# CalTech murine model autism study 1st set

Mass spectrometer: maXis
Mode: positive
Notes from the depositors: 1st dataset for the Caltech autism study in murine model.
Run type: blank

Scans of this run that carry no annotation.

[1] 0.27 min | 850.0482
808.0016	100
850.0435	26
809.0058	20
675.9847	7
319.9323	5
245.9348	4
543.9572	4
563.9731	4
655.9862	4
810.0167	3

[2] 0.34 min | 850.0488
808.0027	100
850.0482	31
809.0031	12
675.9700	8
543.9609	6
655.9731	6
471.9513	6
563.9653	5
635.9630	5
810.0118	4

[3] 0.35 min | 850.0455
808.0044	100
850.0457	27
809.0101	20
563.9652	6
675.9767	3
655.9666	3
603.0541	3
656.9817	2
167.9431	2
319.9304	2

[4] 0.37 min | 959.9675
957.9865	100
959.9712	80
383.9795	11
469.0457	11
825.9661	10
581.3943	9
453.9453	9
677.7341	9
569.8539	8
898.5302	8

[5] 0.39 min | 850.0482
807.9997	100
850.0452	24
675.9809	13
809.0125	13
563.9697	8
245.9352	6
246.9178	6
807.9011	5
237.9499	5
317.9381	5

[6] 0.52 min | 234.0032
150.9684	100
192.9765	75
174.9722	32
209.9811	29
191.9670	28
113.0639	24
211.0176	20
127.0403	18
207.0440	18
196.9879	13

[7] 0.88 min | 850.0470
807.9985	100
850.0508	28
809.0031	14
675.9680	11
543.9617	5
238.9556	4
212.9154	4
693.9785	4
359.9442	3
172.1358	3

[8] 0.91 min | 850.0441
808.0024	100
850.0550	22
675.9863	13
809.0057	9
543.9594	7
431.9441	5
563.9601	5
175.9888	5
245.9395	5
319.9411	4

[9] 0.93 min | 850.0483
807.9993	100
850.0516	23
675.9829	16
809.0068	10
563.9645	8
227.9224	6
245.9405	4
391.9364	4
161.0193	3
297.9813	3

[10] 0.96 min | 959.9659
959.9599	100
957.9901	98
247.9269	23
951.6656	14
581.9229	13
545.9634	12
752.7805	11
840.1987	11
129.0500	10
502.8640	10

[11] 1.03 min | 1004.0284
943.9883	100
944.9897	22
84.0807	21
528.4872	7
86.0938	6
925.6900	5
946.5316	5
945.5371	5
801.7755	5
873.0306	5

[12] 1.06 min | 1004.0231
943.9816	100
944.9893	19
744.7740	11
84.0815	8
922.0126	8
527.2242	8
781.1087	7
946.0070	7
673.2762	6
890.7905	6

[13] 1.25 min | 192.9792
192.9822	100
132.9594	39
150.9717	36
135.0400	28
168.9798	17
147.0605	14
175.9754	13
148.9741	10
174.9660	10
169.9947	9

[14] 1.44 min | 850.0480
807.9998	100
850.0432	36
809.0104	15
675.9769	7
245.9411	5
359.9436	5
583.9896	4
676.9808	4
543.9543	4
655.9678	4

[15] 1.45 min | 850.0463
808.0043	100
850.0413	33
808.9997	15
675.9867	8
299.9248	5
543.9813	4
216.9414	4
339.9428	4
523.9518	4
808.9434	3

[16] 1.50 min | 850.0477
808.0028	100
850.0462	29
809.0065	17
675.9792	7
563.9700	5
655.9748	4
544.9588	3
695.9920	3
808.4052	3
635.9659	2

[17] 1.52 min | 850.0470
808.0029	100
850.0470	23
809.0043	17
675.9863	11
563.9715	11
359.9431	7
810.0084	6
676.9824	4
523.9608	4
98.9939	3

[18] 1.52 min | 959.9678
957.9822	100
959.9724	49
755.6494	11
766.8679	10
957.9141	10
405.1432	9
713.9456	9
613.8118	8
673.4443	8
690.9837	8

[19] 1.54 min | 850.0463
807.9985	100
850.0388	28
809.0029	17
675.9811	13
212.9113	4
276.9716	4
431.9424	4
635.9600	4
236.9642	3
763.7269	3

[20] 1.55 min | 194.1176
194.1187	100
171.9895	26
135.0420	24
116.9885	17
90.9482	9
150.9676	8
169.9923	8
136.0489	7
149.0276	7
151.9666	7

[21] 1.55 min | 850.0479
807.9983	100
850.0446	47
809.0075	34
810.0042	11
675.9660	10
543.9580	10
299.9131	8
216.9546	8
793.9482	7
246.9196	6

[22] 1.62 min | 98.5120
96.0091	100
87.0064	12
77.9980	6

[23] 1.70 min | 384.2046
320.1778	100
320.6774	20
129.0661	18
101.0695	15
235.1423	15
382.2014	15
143.0831	14
301.1922	13
171.0752	13
320.2780	12

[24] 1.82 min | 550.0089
526.9922	100
538.4902	40
115.9604	33
527.5007	24
151.9814	21
133.9679	19
381.2052	19
536.9972	18
526.5142	18
301.0152	15

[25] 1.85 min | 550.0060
526.9913	100
527.4880	24
133.9689	21
526.4936	15
364.9795	14
424.4858	13
540.5107	12
356.9464	12
511.5214	12
514.2452	12

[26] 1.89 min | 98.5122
87.0052	100
86.0092	35
96.0031	32
90.9444	17

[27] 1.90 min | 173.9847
173.9872	100
150.9668	63
155.9770	50
97.0634	25
131.9322	25
158.0785	20
101.0584	17
132.9583	15
119.0021	13
151.9373	13

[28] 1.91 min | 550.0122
526.9935	100
133.9712	42
151.9823	24
548.2706	24
547.7643	20
134.9707	19
527.9995	18
115.9602	18
471.3850	18
538.5003	18

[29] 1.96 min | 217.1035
217.1022	100
173.9832	18
132.9610	16
150.9698	15
212.9975	10
87.0471	8
174.0912	7
192.9764	7
151.9683	7
175.9899	7

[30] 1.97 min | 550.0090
526.9933	100
115.9553	22
536.9607	20
151.9775	19
133.9742	17
527.4769	16
527.9977	15
515.4862	13
346.9293	12
466.3045	12

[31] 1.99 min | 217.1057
217.1039	100
173.9834	40
116.9854	13
169.9445	12
150.9683	8
93.0699	7
115.0554	7
134.9986	6
165.9553	6
175.9835	6

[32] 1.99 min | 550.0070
526.9949	100
527.4888	47
538.5026	21
133.9708	20
249.9028	20
529.4741	17
462.9560	16
453.9375	14
469.7913	14
524.0470	14

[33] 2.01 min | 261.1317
261.1302	100
116.9883	29
195.0138	28
98.9765	14
210.9185	14
212.9964	13
240.9937	13
147.0986	12
177.0052	12
243.1112	11

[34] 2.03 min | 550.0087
526.9933	100
527.4837	29
151.9782	22
157.0960	18
133.9698	16
337.2091	16
342.1913	16
462.3405	15
475.2311	15
548.1949	15

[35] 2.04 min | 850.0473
808.0020	100
850.0497	36
809.0076	15
675.9764	9
431.9576	6
227.9292	6
245.9370	5
807.9139	5
693.9999	5
563.9637	4

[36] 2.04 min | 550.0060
526.9994	100
527.9876	31
133.9698	29
527.4947	29
401.9382	21
157.0976	20
256.1248	18
86.0569	17
239.0054	17
158.0988	16

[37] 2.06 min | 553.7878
553.7897	100
129.1006	23
497.2858	20
537.9936	17
382.7133	17
157.0978	16
171.0731	14
127.0846	13
475.2597	12
498.2951	11

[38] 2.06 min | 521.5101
507.4954	100
498.4807	29
498.9933	24
404.4955	18
406.4148	18
516.4834	15
148.0584	15
416.9558	15
483.0577	15
269.9845	14

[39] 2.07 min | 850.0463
807.9996	100
850.0364	22
809.0000	13
675.9813	10
655.9705	8
359.9485	5
173.9929	5
248.9169	4
563.9784	4
161.0315	4

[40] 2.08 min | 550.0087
526.9868	100
471.0013	24
528.5023	22
362.0022	20
171.0737	16
285.0141	16
319.9522	16
538.9828	16
259.9449	15
548.2045	15

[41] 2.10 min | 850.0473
808.0005	100
850.0459	31
675.9862	15
809.0065	12
185.9349	4
695.9810	4
431.9509	3
671.6136	3
245.9326	3
468.2158	3

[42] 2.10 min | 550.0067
526.9885	100
527.4924	43
528.0007	41
133.9699	41
474.9365	20
283.1407	19
453.3883	17
331.2285	16
531.9254	15
149.9535	14

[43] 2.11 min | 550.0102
526.9884	100
527.4855	19
133.9662	15
247.9327	15
452.9329	14
337.1954	12
166.9408	11
480.0236	11
315.1090	10
376.1480	10

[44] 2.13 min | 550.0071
526.9908	100
527.4880	50
133.9674	31
247.9328	27
538.4969	22
131.9706	20
143.1197	20
245.9808	17
115.9603	15
291.9365	15

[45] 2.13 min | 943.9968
943.9976	100
794.4075	14
414.4513	12
558.6499	12
457.1420	11
332.0909	10
864.9216	10
353.1822	10
695.7070	10
671.0603	10

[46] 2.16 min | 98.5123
87.0050	100
96.0092	97
90.9463	25
78.0012	23
88.0240	18
97.0107	14

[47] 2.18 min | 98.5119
87.0039	100
96.0100	48
97.0082	4

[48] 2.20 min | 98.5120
87.0041	100
96.0096	80
95.0323	15
95.0103	9
87.0526	5

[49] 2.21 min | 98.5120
96.0099	100
87.0040	94
90.9467	10

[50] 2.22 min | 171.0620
171.0636	100
139.0185	12
136.9928	11
130.0078	11
142.0385	10
84.9599	9
130.9949	8
159.0290	8
149.9392	8
150.0106	8

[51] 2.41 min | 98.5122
96.0099	100
87.0037	82
95.0077	9
87.0602	5

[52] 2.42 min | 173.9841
173.9828	100
155.9769	32
150.0100	24
132.9581	20
149.9401	19
131.9759	13
167.9510	13
139.0289	11
151.9747	10
116.9814	10

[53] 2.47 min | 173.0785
173.0766	100
155.9751	29
149.9415	21
109.1004	12
133.9273	11
150.0618	9
132.9570	8
167.0104	8
139.0188	8
150.0095	7

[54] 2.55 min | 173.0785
173.0794	100
131.9491	7
121.0085	7
149.9445	6
131.9295	6
120.9813	6
126.0960	6
143.9735	5
133.0059	5
84.9595	4

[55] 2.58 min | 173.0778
173.0798	100
150.0148	19
155.9726	18
150.9673	13
149.9423	13
139.0168	12
111.9855	10
154.9619	10
129.9930	8
90.8971	8

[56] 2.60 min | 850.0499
808.0005	100
808.9982	20
850.0530	20
675.9773	15
810.0119	5
807.6349	4
563.9863	3
807.8937	3
693.9911	3
153.0864	3

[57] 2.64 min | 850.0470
807.9988	100
808.9971	29
850.0403	26
675.9747	13
471.9566	7
807.9279	7
523.9590	7
563.9796	5
317.9404	4
319.9292	4

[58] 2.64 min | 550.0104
526.9885	100
526.4989	33
527.5087	27
499.7518	20
496.0386	20
519.4892	18
525.9824	17
527.9860	17
537.0093	14
254.9736	13

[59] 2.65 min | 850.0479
808.0011	100
850.0477	32
245.9360	12
809.0338	11
808.9907	11
299.9309	9
543.9590	7
675.9761	5
695.9765	5
563.9791	5

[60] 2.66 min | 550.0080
526.9954	100
527.4932	33
115.9554	15
133.9724	15
242.8580	11
247.9298	10
86.0959	10
518.9955	9
431.9063	8
299.9357	8

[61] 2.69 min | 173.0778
173.0783	100
149.9444	22
167.0144	13
150.0139	11
167.9612	7
130.9597	6
162.0303	5
155.9710	5
132.0076	5
157.1071	4

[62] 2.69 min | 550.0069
526.9918	100
519.0098	32
115.9611	31
133.9663	23
519.4803	14
226.9858	13
170.9399	13
395.9641	13
431.9854	12
526.9390	12

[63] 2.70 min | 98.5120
96.0102	100
87.0049	89
97.0072	20
86.0034	18

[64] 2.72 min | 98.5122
96.0091	100
87.0035	62
78.9979	32
90.0066	26
86.0037	20

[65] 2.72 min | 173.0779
173.0757	100
149.9394	23
132.9552	9
131.9995	5
122.0211	5
129.0550	5
155.9786	4
111.9758	4
120.0261	4
150.0147	3

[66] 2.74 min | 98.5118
96.0095	100
87.0055	51
90.9489	22
87.0363	21

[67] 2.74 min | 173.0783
173.0784	100
150.0127	15
131.9295	14
155.9732	10
149.9409	6
151.0540	6
90.9500	5
109.0996	5
150.9679	5
162.0115	5

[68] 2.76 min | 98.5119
96.0088	100
87.0039	31
95.0116	12
78.0009	8

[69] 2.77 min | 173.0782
173.0773	100
149.9394	22
150.0139	12
167.9546	11
171.0805	9
146.1127	7
155.9703	7
138.0540	6
140.0304	6
149.0297	5

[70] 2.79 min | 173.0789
173.0775	100
150.9717	12
150.0164	10
122.0253	9
118.9087	8
139.9404	7
149.9389	7
167.9467	7
97.0064	6
100.9902	6

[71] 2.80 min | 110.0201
87.0031	100
96.0098	89
105.0154	23
98.0200	11
99.9434	9
99.0010	8

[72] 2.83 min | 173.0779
173.0776	100
150.0136	25
155.9736	19
149.9411	15
131.9278	8
132.9622	8
148.9730	6
113.9622	5
130.9406	5
149.9631	5

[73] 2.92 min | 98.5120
96.0096	100
87.0021	5

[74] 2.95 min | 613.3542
613.3540	100
217.1283	25
429.2471	19
245.1272	18
547.3041	14
182.1223	11
229.1588	9
162.0970	9
387.1364	9
129.1061	8

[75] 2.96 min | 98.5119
87.0047	100
96.0085	81
76.9984	25
77.0147	23
88.0013	21
81.9369	16

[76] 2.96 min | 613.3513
613.3517	100
245.1305	12
611.7700	6
218.1434	6
547.7993	5
378.8061	5
386.2027	5
423.9923	5
379.8877	4
181.1063	4

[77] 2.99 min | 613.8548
217.1293	100
337.2112	71
293.9899	43
508.9429	43
421.4285	41
332.9650	40
323.0297	38
351.0205	38
513.8570	38
171.1118	36

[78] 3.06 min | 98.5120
96.0090	100
87.0044	53
86.0051	21
82.0664	18
87.1108	8

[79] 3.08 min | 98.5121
87.0040	100
96.0094	43
88.9803	6

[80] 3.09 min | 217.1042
217.1040	100
134.9915	15
173.9824	14
192.9558	13
192.9834	12
132.9775	11
84.0440	10
176.0267	10
195.0148	10
150.9865	10

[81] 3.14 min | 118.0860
118.0856	100
75.0242	7

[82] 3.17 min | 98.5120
87.0036	100
96.0098	84
94.0973	18
90.9494	9
87.0579	5

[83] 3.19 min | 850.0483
807.9918	100
850.0490	42
809.0042	21
675.9954	12
245.9337	8
173.9958	7
563.9593	6
136.0777	6
246.9205	5
635.9630	5

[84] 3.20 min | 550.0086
526.9897	100
527.4937	57
526.4968	32
115.9585	28
478.1207	25
133.9737	22
519.0020	18
538.5135	17
150.1966	14
337.2070	14

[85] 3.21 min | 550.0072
526.9938	100
527.4875	20
525.9819	18
513.0914	17
527.9906	15
118.9596	13
519.0241	13
519.4753	12
503.0261	12
531.6268	12

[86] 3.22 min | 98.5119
96.0082	100
86.0083	31
87.0048	30
88.0333	19

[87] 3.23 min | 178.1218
178.1237	100
119.0475	17
135.0012	15
149.0151	10
86.0941	9
116.9901	7
91.0533	6
150.0141	6
164.0206	6
137.0290	5

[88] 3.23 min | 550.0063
526.9949	100
182.9038	22
133.9634	21
268.1465	19
540.5200	18
159.0825	18
151.9548	16
299.0396	16
527.5150	16
511.2999	15

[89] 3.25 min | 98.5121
96.0093	100
77.9969	31
86.9977	26
95.0091	22
77.0011	15
86.9641	12

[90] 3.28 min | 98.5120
96.0082	100
87.0039	52
90.9472	19
94.8948	18
97.0105	17
95.9608	12

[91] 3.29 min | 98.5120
87.0040	100
96.0095	77
88.0220	10
95.0125	10

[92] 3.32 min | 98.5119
95.0111	100
96.0071	62
79.0184	58
87.0039	49
88.9539	49
97.0078	38
88.0060	31

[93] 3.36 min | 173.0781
173.0793	100
149.9348	12
150.0129	11
131.9248	9
113.9859	5
116.0704	5
102.9459	5
140.0067	5
161.0555	5
129.9941	4

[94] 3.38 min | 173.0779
173.0795	100
149.9418	14
150.0100	14
132.9556	9
128.0687	8
132.9290	7
121.0054	7
139.0181	6
168.0271	6
125.9656	5

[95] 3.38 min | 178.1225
178.1243	100
119.0501	25
141.0180	9
116.9888	8
161.1031	8
172.9467	6
154.9376	6
134.9942	6
158.9979	5
173.9019	5

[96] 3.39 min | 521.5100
507.4981	100
453.9562	21
507.9958	18
498.4967	13
272.0395	12
314.1135	11
458.0951	11
229.9268	10
281.0471	10
316.1226	10

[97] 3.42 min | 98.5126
96.0080	100
87.0632	31
79.0152	28
86.0065	17
87.0019	17
87.9877	9

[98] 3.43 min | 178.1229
178.1247	100
119.0506	25
141.0043	6
161.0846	6
172.9733	4

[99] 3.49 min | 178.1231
178.1242	100
119.0506	26
133.0006	12
154.9442	9
132.0044	8
154.9691	8
117.0672	8
166.9466	8
133.0629	7
135.9252	7

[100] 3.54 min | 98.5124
96.0091	100
87.0027	86
77.9981	28
86.0065	20
